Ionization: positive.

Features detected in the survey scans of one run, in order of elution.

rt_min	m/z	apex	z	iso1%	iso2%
12.40	125.968	2.9e1	-	-	-
12.41	641.272	4.5e1	-	-	-
12.41	671.268	5.2e1	1	65	-
12.41	441.209	4.1e1	2	60	-
12.42	397.386	4.2e1	-	-	-
12.42	223.988	3.8e1	-	-	-
12.43	147.934	9.3e1	-	-	-
12.43	690.241	4.6e1	-	-	-
12.43	383.260	3.9e1	-	-	-
12.43	723.230	3.7e1	-	-	-
12.43	294.239	2.9e1	-	-	-
12.44	676.235	7.2e1	-	-	-
12.44	671.280	5.7e1	-	-	-
12.44	221.984	2.9e1	-	-	-
12.45	640.278	4.4e1	-	-	-
12.45	102.129	2.9e1	-	-	-
12.46	659.224	9.6e1	-	-	-
12.46	113.015	4.1e1	-	-	-
12.46	100.959	3.5e1	-	-	-
12.46	687.274	5.4e1	-	-	-
12.46	721.246	5.3e1	-	-	-
12.46	383.255	3.2e1	-	-	-
12.47	639.283	1.1e2	-	-	-
12.47	278.051	4.2e1	-	-	-
12.48	686.276	3.7e1	-	-	-
12.50	638.276	1.2e2	-	-	-
12.50	408.264	5.0e1	-	-	-
12.50	641.279	4.8e1	-	-	-
12.50	660.243	3.9e1	-	-	-
12.50	719.255	3.6e1	-	-	-
12.51	637.264	8.4e1	-	-	-
12.51	707.243	5.9e1	-	-	-
12.51	703.251	4.4e1	-	-	-
12.52	674.226	7.2e1	-	-	-
12.52	671.275	4.8e1	1	57	-
12.52	676.229	6.6e1	-	-	-
12.52	692.239	3.7e1	-	-	-
12.53	708.227	3.2e1	-	-	-
12.54	703.270	5.0e1	-	-	-
12.54	407.260	4.3e1	-	-	-
12.55	656.287	3.3e1	-	-	-
12.55	140.949	3.2e1	-	-	-
12.56	182.963	1.1e2	-	-	-
12.57	276.053	8.5e1	-	-	-
12.57	112.519	3.7e1	-	-	-
12.60	140.995	1.0e2	-	-	-
12.60	278.047	3.3e1	-	-	-
12.60	391.277	2.9e1	-	-	-
12.61	140.989	1.2e2	-	-	-
12.61	245.881	5.5e1	-	-	-
12.61	141.981	5.4e1	-	-	-
12.61	284.913	3.2e1	-	-	-
12.62	142.994	3.9e1	-	-	-
12.63	154.967	3.9e1	-	-	-
12.63	381.079	3.5e1	-	-	-
12.63	243.885	1.2e2	-	-	-
12.64	687.292	3.3e1	-	-	-
12.65	219.992	5.4e1	-	-	-
12.65	615.410	3.5e1	-	-	-
12.67	279.160	1.0e2	-	-	-
12.67	641.300	3.0e1	-	-	-
12.68	147.934	9.6e1	-	-	-
12.68	469.284	4.2e1	-	-	-
12.68	278.051	3.3e1	-	-	-
12.68	301.143	3.3e1	-	-	-
12.68	409.272	1.1e2	-	-	-
12.68	529.355	9.2e1	1	36	-
12.68	285.171	5.8e1	-	-	-
12.68	689.295	3.6e1	-	-	-
12.69	478.206	4.5e1	2	48	-
12.71	407.254	4.5e1	-	-	-
12.71	383.163	4.1e1	-	-	-
12.71	571.480	3.8e1	-	-	-
12.71	219.989	3.6e1	-	-	-
12.71	223.988	3.2e1	-	-	-
12.72	205.089	4.5e1	-	-	-
12.72	621.267	3.1e1	-	-	-
12.73	432.204	5.8e1	2	42	-
12.73	410.276	4.9e1	-	-	-
12.73	645.439	4.2e1	1	61	-
12.73	100.956	3.0e1	-	-	-
12.73	108.516	2.9e1	-	-	-
12.74	640.296	3.8e1	-	-	-
12.74	297.082	3.3e1	-	-	-
12.75	613.418	8.4e1	1	57	45
12.76	391.276	3.5e1	-	-	-
12.78	408.267	1.1e2	-	-	-
12.79	689.286	4.7e1	-	-	-
12.79	655.281	6.0e1	-	-	-
12.79	284.915	3.3e1	-	-	-
12.80	671.275	4.5e1	-	-	-
12.82	705.275	2.9e1	-	-	-
12.83	432.200	4.4e1	-	-	-
12.83	407.263	4.3e1	-	-	-
12.83	297.080	3.4e1	-	-	-
12.84	621.281	3.1e1	-	-	-
12.85	186.981	6.9e1	-	-	-
12.85	141.987	4.0e1	-	-	-
12.85	142.993	3.9e1	-	-	-
12.87	686.296	3.3e1	-	-	-
12.87	114.957	3.2e1	-	-	-
12.88	140.996	8.7e1	-	-	-
12.88	112.518	3.9e1	-	-	-
12.88	547.370	2.9e1	-	-	-
12.89	186.984	6.3e1	-	-	-
12.89	245.882	6.0e1	-	-	-
12.89	479.210	2.9e1	-	-	-
12.90	613.415	7.4e1	-	-	-
12.90	140.976	5.8e1	-	-	-
12.90	645.448	4.4e1	-	-	-
12.90	478.211	3.4e1	-	-	-
12.92	142.989	4.1e1	-	-	-
12.94	182.962	1.2e2	1	21	-
12.94	391.282	4.2e1	1	33	-
12.95	595.400	3.8e1	-	-	-
12.95	383.167	3.2e1	-	-	-
12.95	622.279	3.2e1	-	-	-
12.95	640.292	5.9e1	-	-	-
12.96	529.360	7.7e1	1	42	-
12.96	691.308	3.1e1	-	-	-
12.97	615.421	5.2e1	-	-	-
12.97	223.990	3.5e1	-	-	-
12.97	707.284	3.1e1	-	-	-
12.98	133.932	2.9e1	-	-	-
12.99	142.992	4.1e1	-	-	-
12.99	637.268	3.5e1	-	-	-
12.99	638.278	3.1e1	-	-	-
12.99	433.202	3.0e1	1	37	-
13.00	140.994	8.4e1	-	-	-
13.00	597.397	3.5e1	-	-	-
13.01	391.277	4.4e1	-	-	-
13.01	634.433	2.9e1	-	-	-
13.01	640.285	5.5e1	-	-	-
13.01	244.889	3.3e1	-	-	-
13.02	100.959	3.8e1	-	-	-
13.02	659.291	3.1e1	-	-	-
13.02	140.952	3.1e1	-	-	-
13.05	655.292	8.8e1	-	-	-
13.05	571.473	5.5e1	-	-	-
13.05	641.292	4.3e1	-	-	-
13.05	410.283	3.5e1	-	-	-
13.05	154.967	3.1e1	-	-	-
13.06	675.286	3.3e1	-	-	-
13.06	106.908	2.9e1	-	-	-
13.07	655.284	8.6e1	-	-	-
13.07	407.261	3.5e1	-	-	-
13.07	597.405	3.0e1	-	-	-
13.09	689.282	6.6e1	-	-	-
13.09	638.283	3.3e1	-	-	-
13.09	284.912	3.2e1	-	-	-
13.09	672.279	2.9e1	-	-	-
13.10	144.982	3.5e1	-	-	-
13.11	639.286	7.4e1	-	-	-
13.11	141.986	4.2e1	-	-	-
13.11	616.420	3.9e1	-	-	-
13.11	599.419	3.0e1	-	-	-
13.12	243.885	1.1e2	-	-	-
13.12	641.300	4.6e1	-	-	-
13.12	690.288	4.1e1	-	-	-
13.12	223.991	3.8e1	-	-	-
13.13	571.481	4.4e1	-	-	-
13.14	671.283	4.8e1	-	-	-
13.15	409.271	5.8e1	-	-	-
13.15	335.155	3.3e1	-	-	-
13.17	261.222	4.5e1	-	-	-
13.17	705.286	4.5e1	-	-	-
13.17	335.256	4.2e1	-	-	-
13.17	354.272	8.8e1	-	-	-
13.18	705.269	3.9e1	-	-	-
13.19	633.411	3.3e1	-	-	-
13.20	335.150	3.9e1	-	-	-
13.21	571.474	5.2e1	1	51	-
13.22	133.976	4.5e1	-	-	-
13.22	529.360	2.9e1	-	-	-
13.23	654.287	4.0e1	-	-	-
13.23	407.255	3.7e1	-	-	-
13.23	690.284	4.6e1	-	-	-
13.23	381.246	3.1e1	-	-	-
13.24	621.268	9.1e1	-	-	-
13.24	675.275	4.7e1	-	-	-
13.24	653.264	4.2e1	-	-	-
13.24	770.460	3.1e1	-	-	-
13.25	641.293	8.0e1	-	-	-
13.25	631.400	4.5e1	-	-	-
13.26	621.274	1.0e2	1	59	54
13.26	392.273	8.1e1	-	-	-
13.26	145.956	7.8e1	-	-	-
13.26	674.285	6.2e1	-	-	-
13.26	675.285	5.3e1	-	-	-
13.26	631.412	3.8e1	-	-	-
13.26	144.980	3.7e1	-	-	-
13.26	261.219	3.6e1	-	-	-
13.27	688.270	4.1e1	-	-	-
13.28	393.280	5.0e1	-	-	-
13.28	571.481	5.0e1	-	-	-
13.29	653.274	4.4e1	-	-	-
13.29	707.287	4.2e1	-	-	-
13.29	613.387	3.0e1	-	-	-
13.29	183.962	2.9e1	-	-	-
13.31	654.274	4.7e1	-	-	-
13.31	753.290	3.1e1	-	-	-
13.31	335.154	3.0e1	-	-	-
13.32	691.287	3.8e1	-	-	-
13.33	705.279	7.1e1	-	-	-
13.33	690.294	5.8e1	-	-	-
13.33	757.480	3.0e1	-	-	-
13.34	393.273	5.4e1	-	-	-
13.34	631.400	4.2e1	-	-	-
13.34	142.991	3.4e1	-	-	-
13.34	381.246	4.1e1	-	-	-
13.35	140.989	1.0e2	-	-	-
13.35	571.473	6.0e1	-	-	-
13.35	245.881	5.9e1	-	-	-
13.35	600.424	4.7e1	-	-	-
13.36	597.408	4.3e1	-	-	-
13.36	721.281	4.1e1	-	-	-
13.36	573.417	4.0e1	-	-	-
13.37	391.281	3.7e1	-	-	-
13.37	261.218	2.9e1	-	-	-
13.38	147.936	9.3e1	-	-	-
13.39	649.419	3.4e1	-	-	-
13.39	392.271	7.6e1	-	-	-
13.39	245.883	5.3e1	-	-	-
13.39	721.269	3.0e1	-	-	-
13.40	284.912	3.6e1	-	-	-
13.40	703.274	3.4e1	-	-	-
13.40	653.256	3.2e1	-	-	-
13.40	732.561	3.1e1	-	-	-
13.42	705.282	7.4e1	-	-	-
13.42	381.240	3.7e1	-	-	-
13.43	632.400	4.3e1	-	-	-
13.45	687.276	5.9e1	-	-	-
13.45	448.214	1.3e2	2	45	-
13.45	671.276	1.2e2	-	-	-
13.45	645.443	6.1e1	-	-	-
13.45	631.410	5.1e1	-	-	-
13.45	675.289	4.0e1	-	-	-
13.46	613.424	9.0e1	-	-	-
13.46	449.213	6.6e1	2	51	-
13.46	674.301	6.1e1	-	-	-
13.46	862.496	3.5e1	-	-	-
13.47	581.405	3.3e1	-	-	-
13.47	732.568	3.0e1	-	-	-
13.48	616.414	1.0e2	-	-	-
13.48	617.420	6.7e1	-	-	-
13.48	393.280	5.3e1	-	-	-
13.48	632.410	4.4e1	-	-	-
13.48	688.286	3.6e1	-	-	-
13.48	694.299	2.9e1	-	-	-
13.49	674.292	6.4e1	-	-	-
13.49	102.129	3.1e1	-	-	-
13.50	317.211	3.6e1	-	-	-
13.50	862.517	3.0e1	-	-	-
13.50	381.243	2.9e1	-	-	-
13.50	541.391	7.1e1	-	-	-
13.50	223.990	4.5e1	-	-	-
13.50	857.542	3.3e1	-	-	-
13.51	597.392	5.0e1	-	-	-
13.51	391.276	3.4e1	-	-	-
13.51	653.268	3.4e1	-	-	-
13.52	245.879	5.5e1	-	-	-
13.52	140.974	4.0e1	-	-	-
13.53	572.469	3.8e1	-	-	-
13.53	738.513	3.7e1	-	-	-
13.53	706.278	3.4e1	-	-	-
13.54	470.209	8.5e1	2	56	-
13.54	281.060	4.4e1	-	-	-
13.54	542.398	2.9e1	-	-	-
13.55	559.399	5.4e1	-	-	-
13.55	471.207	4.9e1	-	-	-
13.55	659.295	4.3e1	-	-	-
13.55	662.454	3.4e1	-	-	-
13.55	598.412	3.2e1	-	-	-
13.56	532.376	4.7e1	-	-	-
13.56	297.080	2.9e1	1	28	-
13.56	633.416	1.1e2	-	-	-
13.57	715.409	9.0e1	1	54	-
13.57	140.996	8.0e1	-	-	-
13.57	470.205	7.1e1	-	-	-
13.57	693.428	4.6e1	-	-	-
13.57	710.460	3.6e1	-	-	-
13.57	572.474	3.6e1	-	-	-
13.57	618.425	3.4e1	-	-	-
13.57	731.391	3.0e1	-	-	-
13.57	675.422	2.9e1	-	-	-
13.58	600.426	7.7e1	-	-	-
13.58	798.489	5.5e1	-	-	-
13.59	531.372	1.0e2	-	-	-
13.59	599.419	8.5e1	-	-	-
13.59	641.289	8.4e1	-	-	-
13.59	375.168	7.7e1	2	53	-
13.59	524.378	3.6e1	-	-	-
13.59	284.909	3.4e1	-	-	-
13.59	449.714	3.3e1	-	-	-
13.59	618.413	2.9e1	-	-	-
13.60	645.438	5.2e1	-	-	-
13.60	623.277	3.3e1	-	-	-
13.61	710.447	3.1e1	-	-	-
13.61	469.280	9.2e1	1	29	-
13.61	861.500	7.7e1	1	49	-
13.61	732.554	3.5e1	-	-	-
13.61	100.959	3.1e1	-	-	-
13.62	608.262	1.1e2	1	28	-
13.62	658.301	9.6e1	-	-	-
13.62	376.166	4.6e1	-	-	-
13.62	383.258	3.9e1	-	-	-
13.62	690.294	3.7e1	-	-	-
13.62	674.298	3.4e1	-	-	-
13.62	391.288	3.2e1	1	41	-
13.63	470.710	3.8e1	-	-	-
13.63	631.406	3.7e1	-	-	-
13.63	142.990	3.6e1	-	-	-
13.63	707.302	3.2e1	-	-	-
13.64	671.268	8.5e1	-	-	-
13.64	571.474	6.1e1	-	-	-
13.64	641.448	3.4e1	-	-	-
13.64	753.506	2.9e1	-	-	-
13.65	856.546	5.7e1	-	-	-
13.65	448.715	5.0e1	-	-	-
13.65	654.277	3.9e1	-	-	-
13.65	470.714	2.9e1	-	-	-
13.66	541.386	5.8e1	-	-	-
13.66	691.295	3.0e1	-	-	-
13.66	646.446	2.9e1	-	-	-
13.67	245.882	5.6e1	-	-	-
13.67	595.258	4.3e1	1	42	-
13.67	599.411	6.9e1	-	-	-
13.69	689.295	7.4e1	-	-	-
13.69	238.201	3.0e1	-	-	-
13.70	693.421	4.7e1	-	-	-
13.70	223.988	4.1e1	-	-	-
13.70	710.439	3.0e1	-	-	-
13.71	186.982	5.5e1	-	-	-
13.72	672.285	5.4e1	-	-	-
13.72	675.413	3.8e1	-	-	-
13.72	613.482	4.0e1	-	-	-
13.72	641.448	3.3e1	-	-	-
13.73	177.055	7.2e1	-	-	-
13.73	662.432	3.5e1	-	-	-
13.73	688.287	3.2e1	-	-	-
13.73	653.274	3.2e1	-	-	-
13.74	654.265	4.9e1	-	-	-
13.75	641.292	6.3e1	-	-	-
13.75	703.290	5.5e1	-	-	-
13.75	106.908	2.9e1	-	-	-
13.76	705.284	4.9e1	-	-	-
13.76	595.268	4.6e1	-	-	-
13.76	712.456	3.1e1	-	-	-
13.76	470.279	2.9e1	-	-	-
13.77	606.251	3.9e1	-	-	-
13.77	738.505	3.2e1	-	-	-
13.77	693.429	3.2e1	-	-	-
13.77	688.276	2.9e1	-	-	-
13.78	531.366	8.2e1	-	-	-
13.78	111.520	4.7e1	-	-	-
13.78	798.509	3.7e1	-	-	-
13.79	656.286	9.4e1	-	-	-
13.79	140.990	7.4e1	-	-	-
13.79	376.173	3.1e1	-	-	-
13.80	140.998	5.2e1	-	-	-
13.80	641.288	4.4e1	-	-	-
13.81	687.280	4.7e1	-	-	-
13.82	672.432	6.1e1	-	-	-
13.82	673.452	3.2e1	-	-	-
13.83	597.400	4.8e1	-	-	-
13.83	650.417	4.1e1	-	-	-
13.83	665.409	4.1e1	-	-	-
13.83	391.281	4.1e1	-	-	-
13.83	651.414	3.2e1	-	-	-
13.83	108.908	3.0e1	-	-	-
13.83	707.307	2.9e1	-	-	-
13.83	614.485	2.9e1	-	-	-
13.84	632.408	7.5e1	-	-	-
13.84	245.884	4.3e1	-	-	-
13.84	315.192	4.1e1	-	-	-
13.84	181.124	4.1e1	-	-	-
13.85	280.263	1.1e2	-	-	-
13.85	649.415	8.0e1	-	-	-
13.85	635.432	4.6e1	-	-	-
13.85	598.404	4.3e1	-	-	-
13.85	619.424	3.7e1	-	-	-
13.86	687.292	4.7e1	-	-	-
13.86	575.395	3.7e1	-	-	-
13.87	531.372	6.4e1	1	42	24
13.87	574.403	2.9e1	-	-	-
13.88	383.259	9.2e1	-	-	-
13.88	343.219	3.0e1	-	-	-
13.89	381.241	4.3e1	-	-	-
13.89	707.472	3.1e1	-	-	-
13.89	299.196	2.9e1	-	-	-
13.89	665.407	5.8e1	1	51	-
13.89	513.359	5.6e1	-	-	-
13.89	186.983	4.2e1	-	-	-
13.89	328.266	3.1e1	-	-	-
13.90	263.239	3.8e1	-	-	-
13.91	297.082	3.1e1	-	-	-
13.91	316.201	3.1e1	-	-	-
13.91	648.398	3.0e1	-	-	-
13.91	284.906	3.0e1	-	-	-
13.92	657.287	7.9e1	1	53	-
